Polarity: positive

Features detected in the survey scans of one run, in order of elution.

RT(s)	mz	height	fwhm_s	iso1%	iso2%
4	236.939	8.1e0	3	-	-
4	100.934	6.1e0	7	-	-
5	111.027	1.4e1	4	-	-
5	107.950	9.1e0	4	-	-
6	140.965	9.1e0	6	-	-
6	156.964	1.3e1	3	-	-
7	118.943	1.4e1	4	-	-
7	171.997	6.1e0	3	-	-
7	420.800	6.1e0	4	-	-
7	186.960	4.0e1	11	-	-
8	107.954	1.1e1	4	-	-
8	262.855	1.1e1	4	-	-
8	111.984	7.1e0	5	-	-
10	115.969	8.1e0	6	-	-
11	131.973	7.1e0	2	-	-
13	117.935	3.1e1	11	-	-
13	143.961	2.8e1	10	-	-
13	408.797	6.1e0	3	-	-
14	158.005	2.5e1	9	-	-
14	149.965	8.1e0	4	-	-
14	135.946	1.4e1	9	-	-
15	107.955	1.7e1	8	-	-
15	101.965	1.1e1	4	-	-
15	263.852	8.0e0	7	-	-
15	102.018	7.1e0	7	-	-
16	114.970	1.7e1	5	-	-
16	112.962	1.6e1	4	-	-
16	145.935	3.0e1	4	-	-
16	158.004	1.7e1	17	-	-
17	163.943	1.0e1	8	-	-
18	145.940	4.1e1	7	-	-
18	258.888	1.7e1	4	-	-
19	303.892	9.1e0	4	-	-
19	146.932	7.1e0	6	-	-
20	128.955	4.6e1	4	-	-
20	143.958	2.4e1	8	-	-
20	139.986	9.1e0	5	-	-
21	114.971	1.8e1	7	-	-
21	106.993	6.1e0	4	-	-
21	145.932	3.8e1	8	-	-
